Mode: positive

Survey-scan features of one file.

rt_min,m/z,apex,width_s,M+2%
7.59,389.161,2.8e1,8,-
7.60,177.125,4.4e1,7,-
7.60,151.110,2.3e1,6,-
7.61,323.072,2.4e1,5,-
7.61,426.161,2.4e1,5,-
7.64,111.980,2.8e1,11,-
7.65,149.126,5.9e1,4,-
7.65,177.119,2.7e1,3,-
7.66,866.370,3.3e1,4,-
7.67,603.313,4.9e1,3,-
7.67,121.099,4.0e1,8,-
7.67,268.071,3.2e1,4,-
7.67,167.139,3.0e1,6,-
7.67,620.295,2.0e1,3,-
7.67,713.377,1.4e1,3,-
7.68,133.099,7.4e1,3,-
7.68,480.224,7.2e1,6,-
7.68,496.207,3.5e1,5,-
7.68,215.159,3.2e1,5,-
7.68,107.086,1.5e1,5,-
7.69,137.128,7.7e1,8,-
7.69,135.116,6.8e1,6,-
7.69,487.225,6.3e1,3,-
7.69,749.282,4.7e1,7,-
7.69,105.065,3.5e1,4,-
7.69,167.143,2.5e1,7,-
7.69,123.079,2.5e1,6,-
7.69,761.290,2.3e1,4,-
7.69,751.286,2.0e1,3,-
7.69,109.096,1.4e1,5,-
7.70,135.113,7.4e1,4,-
7.70,452.214,6.0e1,3,-
7.70,268.076,4.0e1,7,-
7.70,752.292,3.1e1,6,-
7.71,504.210,2.6e1,6,-
7.73,486.236,4.1e1,4,-
7.73,566.311,1.9e1,5,-
7.75,141.960,3.1e1,4,-
7.75,538.150,1.8e1,7,-
7.75,480.232,2.7e1,3,-
7.75,270.083,2.5e1,3,-
7.75,157.999,1.4e1,4,-
7.78,110.015,1.8e1,10,-
7.80,141.956,3.7e1,9,-
7.81,112.955,1.5e1,7,-
7.82,128.949,6.0e1,20,-
7.82,143.954,1.5e1,4,-
7.83,111.979,2.0e1,5,-
7.84,145.927,1.6e1,8,-
7.85,115.961,1.8e1,11,-
7.88,186.953,5.4e1,14,-
7.88,576.192,1.9e1,3,-
7.88,182.959,1.5e1,4,-
7.88,159.962,1.5e1,8,-
7.91,532.287,4.8e1,6,-
7.91,684.242,2.7e1,3,-
7.91,115.966,1.6e1,4,-
7.91,257.222,8.1e1,7,-
7.91,283.237,7.3e1,6,-
7.91,602.344,6.3e1,8,-
7.91,682.269,3.3e1,5,-
7.91,679.264,2.7e1,4,-
7.92,513.273,5.0e1,7,-
7.92,505.266,5.0e1,4,-
7.92,640.248,4.3e1,4,-
7.92,641.233,3.2e1,4,-
7.92,156.965,1.8e1,5,-
7.93,485.280,3.6e1,6,-
7.93,231.047,1.4e1,3,-
7.94,636.218,4.4e1,5,-
7.94,299.228,3.9e1,3,-
7.94,547.283,3.9e1,6,-
7.95,637.234,2.2e1,4,-
7.95,273.216,2.1e1,6,-
7.96,302.249,4.2e1,7,-
7.96,505.274,4.2e1,4,-
7.96,605.278,3.2e1,6,-
7.96,143.954,1.5e1,9,-
7.97,679.241,3.0e1,8,-
7.97,141.958,3.9e1,7,-
7.97,565.290,2.2e1,6,-
7.98,110.015,2.7e1,22,-
7.98,680.260,2.7e1,3,-
7.98,111.980,2.6e1,15,-
7.98,576.202,1.4e1,3,-
8.00,139.988,1.4e1,6,-
8.01,283.236,4.1e1,4,-
8.02,257.224,4.9e1,4,-
8.03,547.273,2.8e1,5,-
8.04,505.264,2.8e1,2,-
8.04,487.250,1.8e1,3,-
8.06,112.013,4.1e1,22,-
8.06,636.220,2.0e1,4,-
8.07,113.964,5.7e1,4,-
8.08,112.016,4.0e1,4,-
8.08,169.974,1.9e1,9,-
8.09,128.950,7.1e1,15,-
8.11,110.017,2.5e1,5,-
8.13,130.964,6.9e1,20,-
8.14,111.984,2.5e1,3,-
8.19,143.954,1.7e1,4,-
8.19,141.955,4.2e1,14,-
8.21,110.018,2.7e1,5,-
8.21,115.961,2.3e1,16,-
8.21,158.002,1.6e1,6,-
8.22,184.984,1.5e1,7,-
8.23,186.954,6.8e1,41,-
8.25,141.961,4.5e1,4,-
8.25,112.961,1.7e1,5,-
8.28,143.951,1.6e1,4,-
8.30,228.188,2.3e1,4,-
8.30,139.986,2.0e1,5,-
8.31,159.959,1.5e1,8,-
8.34,169.977,2.1e1,3,-
8.35,182.976,1.5e1,5,-
8.35,143.958,2.0e1,7,-
8.40,112.012,4.4e1,21,-
8.40,154.987,1.9e1,4,-
8.41,141.960,5.0e1,4,-
8.41,547.266,1.8e1,4,-
8.42,184.979,1.5e1,9,-
8.48,143.952,1.9e1,4,-
8.49,100.506,2.1e1,8,-
8.49,115.960,1.9e1,5,-
8.51,128.949,7.3e1,28,-
8.57,130.963,6.6e1,38,-
8.57,113.962,6.6e1,95,-
8.62,265.098,5.9e1,4,-
8.62,110.015,2.7e1,29,-
8.62,154.986,2.1e1,5,-
8.63,141.955,4.0e1,5,-
8.66,115.961,2.7e1,5,-
8.69,241.882,1.8e1,5,-
8.72,169.976,2.4e1,15,-
8.72,111.517,1.6e1,13,-
8.73,186.955,5.8e1,7,-
8.76,100.506,2.2e1,16,-
8.77,141.956,4.8e1,25,-
8.77,110.015,3.1e1,13,-
8.78,115.963,2.0e1,3,-
8.79,186.955,5.3e1,10,-
8.80,139.986,2.2e1,7,-
8.84,128.949,6.4e1,19,-
8.84,143.958,1.5e1,3,-
8.85,111.981,2.3e1,11,-
8.85,184.974,1.8e1,5,-
8.86,156.968,1.5e1,4,-
8.86,159.959,1.4e1,7,-
8.89,143.953,2.3e1,8,-
8.90,130.005,1.6e1,4,-
8.92,186.951,5.8e1,5,-
8.93,112.013,5.2e1,32,-
8.95,100.505,3.2e1,5,-
8.96,139.985,2.1e1,8,-
8.98,186.958,4.3e1,2,-
9.00,157.997,1.6e1,5,-
9.01,241.880,1.8e1,4,-
9.03,487.097,1.8e1,7,-
9.04,795.312,4.8e1,3,-
9.04,143.958,1.6e1,6,-
9.05,121.062,5.9e1,7,-
9.05,186.953,4.8e1,7,-
9.05,100.507,2.7e1,4,-
9.06,128.949,5.9e1,52,-
9.06,425.127,3.7e1,12,-
9.06,281.103,2.2e1,6,-
9.07,115.966,1.8e1,4,-
9.07,114.968,1.5e1,6,-
9.08,389.180,4.4e1,9,-
9.08,795.329,4.2e1,6,-
9.08,486.098,3.0e1,3,-
9.08,112.955,1.7e1,12,-
9.08,420.228,1.5e1,4,-
9.09,268.129,1.4e1,4,-
9.10,791.367,2.1e1,7,-
9.12,404.204,6.3e1,10,-
9.13,267.117,4.8e1,3,-
9.13,156.969,1.5e1,8,-
9.14,419.222,5.5e1,8,-
9.14,411.168,1.7e1,5,-
9.14,159.963,1.6e1,21,-
9.15,114.968,1.5e1,3,-
9.16,115.961,2.5e1,8,-
9.16,145.933,1.8e1,3,-
9.16,420.213,1.6e1,11,-
9.17,184.975,2.0e1,5,-
9.17,143.957,1.7e1,4,-
9.18,169.976,2.0e1,9,-
9.23,143.952,1.9e1,4,-
9.25,130.964,5.2e1,15,-
9.25,110.014,2.4e1,4,-
9.25,369.161,1.5e1,3,-
9.26,466.223,3.5e1,6,-
9.27,433.235,3.4e1,5,-
9.27,115.966,2.3e1,5,-
9.27,111.516,1.9e1,10,-
9.27,159.965,1.7e1,3,-
9.27,790.352,1.6e1,3,-
9.28,433.226,3.3e1,4,-
9.28,100.507,2.3e1,7,-
9.30,169.976,1.5e1,3,-
9.31,130.962,5.0e1,8,-
9.31,145.923,1.5e1,5,-
9.33,141.956,4.6e1,13,-
9.34,288.288,1.5e1,9,-
9.35,143.954,1.7e1,4,-
9.38,112.013,6.0e1,25,-
9.40,182.976,1.5e1,4,-
9.45,169.974,2.2e1,9,-
9.45,140.993,1.6e1,5,-
9.50,139.985,2.2e1,5,-
9.51,186.955,5.7e1,22,-
9.51,111.519,2.0e1,7,-
9.54,141.960,5.4e1,7,-
9.54,130.965,4.9e1,16,-
9.55,112.956,1.8e1,11,-
9.56,186.951,4.9e1,5,-
9.56,128.950,4.7e1,5,-
9.56,157.084,1.6e1,5,-
9.56,275.193,1.6e1,4,-
9.58,169.971,1.8e1,5,-
9.62,113.962,6.4e1,71,-
9.66,111.981,2.2e1,9,-
9.67,139.988,2.5e1,5,-
9.67,184.978,2.7e1,3,-
9.69,186.955,5.3e1,16,-
9.70,140.991,1.6e1,5,-
9.71,115.964,2.2e1,19,-
9.72,111.979,2.0e1,5,-
9.73,154.990,2.1e1,4,-
9.73,333.201,1.5e1,3,-
9.76,141.955,4.4e1,6,-
9.80,130.964,4.6e1,46,-
9.81,112.960,1.9e1,8,-
9.83,128.948,5.9e1,13,-
9.83,171.990,1.9e1,4,-
9.84,169.976,1.9e1,6,-
9.86,115.962,2.3e1,7,-
9.88,143.956,2.9e1,6,-
9.88,158.000,2.2e1,5,-
9.88,111.977,1.9e1,4,-
9.88,113.013,1.7e1,9,-
9.92,141.956,4.5e1,4,-
9.94,111.517,2.1e1,19,-
9.94,460.258,3.5e1,4,-
9.94,111.983,1.7e1,4,-
9.97,446.248,5.5e1,12,-
9.97,139.986,2.8e1,13,-
9.98,415.205,6.0e1,10,-
9.99,182.979,1.8e1,4,-
10.03,141.953,4.0e1,9,-
10.05,111.977,1.8e1,10,-
10.06,100.505,2.8e1,5,-
10.07,113.010,1.6e1,5,-
10.08,186.951,4.7e1,4,-
10.09,115.963,2.2e1,10,-
10.11,186.957,5.0e1,11,-
10.12,128.950,5.5e1,21,-
10.14,346.293,4.7e1,4,-
10.14,415.213,4.5e1,4,-
10.14,460.270,2.1e1,5,-
10.14,135.113,1.6e1,4,-
10.15,169.974,2.2e1,7,-
10.16,182.984,1.5e1,2,-
10.18,367.140,4.4e1,12,-
10.18,115.961,2.3e1,5,-
10.19,497.306,7.1e1,5,-
10.19,338.232,2.0e1,7,-
10.20,139.987,3.8e1,13,-
10.20,701.350,2.5e1,5,-
10.21,261.216,3.5e1,7,-
10.21,366.141,2.5e1,7,-
10.21,368.138,2.2e1,9,-
10.21,732.278,1.6e1,6,-
10.22,700.347,7.0e1,12,-
10.22,415.207,4.3e1,6,-
10.22,157.998,1.6e1,3,-
10.23,437.185,1.8e1,3,-
10.24,446.243,2.9e1,7,-
10.26,354.272,3.8e1,5,-
10.26,139.984,2.8e1,6,-
10.27,184.984,2.4e1,7,-
10.27,416.198,1.5e1,5,-
10.27,404.326,2.3e1,14,-
10.28,660.366,2.0e1,7,-
10.28,111.980,2.0e1,14,-
10.28,135.118,1.8e1,3,-
10.28,1032.500,1.7e1,5,-
10.28,420.325,1.4e1,8,-
10.29,390.318,4.6e1,6,-
10.29,571.223,1.5e1,5,-
10.30,477.273,3.5e1,5,-
10.31,335.248,5.5e1,5,-
10.32,115.964,2.5e1,13,-
10.32,141.957,4.6e1,7,-
10.32,111.516,2.6e1,19,-
10.33,139.989,2.1e1,3,-
10.34,128.947,4.7e1,5,-
10.34,186.958,4.4e1,5,-
10.35,338.239,2.6e1,6,-
10.36,390.319,4.3e1,4,-
10.37,346.284,5.3e1,6,-
10.38,700.336,5.5e1,3,-
10.39,1032.522,1.6e1,3,-
10.40,141.959,4.8e1,3,-
10.41,143.956,2.2e1,13,-
10.42,659.347,5.8e1,4,-
10.42,139.986,3.1e1,27,-
10.43,354.266,5.9e1,14,-
10.43,390.312,5.0e1,6,-
10.43,497.297,5.6e1,4,-
10.43,186.954,4.2e1,6,-
10.43,425.281,2.6e1,14,-
10.43,366.141,2.5e1,6,-
10.43,1032.501,1.8e1,4,-
10.43,159.967,1.6e1,6,-
10.44,128.949,4.7e1,13,-
10.44,154.984,1.6e1,8,-
10.45,169.973,1.7e1,4,-
10.46,659.357,5.7e1,3,-
10.47,346.289,3.7e1,5,-
10.47,110.018,2.7e1,7,-
10.47,569.228,2.0e1,6,-
10.48,731.279,5.4e1,12,-
10.49,376.295,1.4e1,4,-
10.49,382.262,2.3e1,4,-
10.50,115.961,2.4e1,4,-
10.50,595.280,1.9e1,3,-
10.51,111.517,2.2e1,9,-
10.52,158.961,8.0e1,3,-
10.52,335.253,7.7e1,20,-
10.52,659.351,6.8e1,5,-
10.52,497.297,6.5e1,7,-
10.52,381.254,5.8e1,5,-
10.52,367.140,5.5e1,12,-
10.52,184.981,2.3e1,6,-
10.53,497.304,6.0e1,16,-
10.53,261.217,4.7e1,13,-
10.53,701.346,4.3e1,10,-
10.53,367.636,2.2e1,4,-
10.54,695.380,4.4e1,8,-
10.54,262.220,1.6e1,6,-
10.55,186.956,3.9e1,5,-
10.55,112.955,1.6e1,7,-
10.56,100.506,3.5e1,29,-
10.56,111.979,1.6e1,5,-
10.56,468.316,1.4e1,4,-
10.58,382.262,1.4e1,5,-
10.60,141.960,5.6e1,5,-
10.60,452.233,2.2e1,3,-
10.62,540.301,3.0e1,10,-
10.63,492.253,2.5e1,4,-
10.65,111.518,1.8e1,7,-
10.67,100.505,3.6e1,14,-
10.69,293.203,1.5e1,5,-
10.70,186.952,4.1e1,5,-
10.70,112.515,1.6e1,4,-
10.70,412.202,1.6e1,4,-
10.72,241.879,2.0e1,4,-
10.72,367.134,1.9e1,6,-
10.72,117.959,1.4e1,4,-
10.73,128.949,4.2e1,32,-
10.73,143.958,2.6e1,8,-
10.76,130.964,3.3e1,29,-
10.76,261.222,2.3e1,3,-
10.76,241.880,2.6e1,3,-
10.78,595.266,2.4e1,4,-
10.78,701.363,1.4e1,6,-
10.79,110.015,4.0e1,97,-
10.80,694.396,5.3e1,2,-
10.81,335.257,4.4e1,3,-
10.81,115.963,2.5e1,14,-
10.82,111.978,1.6e1,7,-
10.82,141.957,4.9e1,6,-
10.87,184.981,2.6e1,6,-
10.88,117.953,1.7e1,5,-
10.89,143.955,2.6e1,7,-
10.89,157.080,2.1e1,5,-
10.90,492.263,2.1e1,9,-
10.90,113.011,1.8e1,5,-
10.91,540.307,2.3e1,9,-
10.93,141.958,5.2e1,11,-
10.93,112.013,7.7e1,106,-
10.94,278.215,2.7e1,9,-
10.94,561.172,1.6e1,3,-
10.96,111.980,1.7e1,7,-
10.97,100.508,3.3e1,16,-
10.97,112.516,1.5e1,17,-
10.98,113.962,5.0e1,82,-
11.00,469.226,3.3e1,8,-
11.01,334.241,7.3e1,10,-
11.01,487.243,4.9e1,7,-
11.04,558.153,3.2e1,8,-
11.05,143.959,2.7e1,12,-
11.05,111.982,1.8e1,4,-
11.07,337.270,3.5e1,5,-
11.08,186.955,4.6e1,14,-
11.08,115.962,2.9e1,10,-
11.09,139.985,3.6e1,9,-
11.12,635.197,2.8e1,7,-
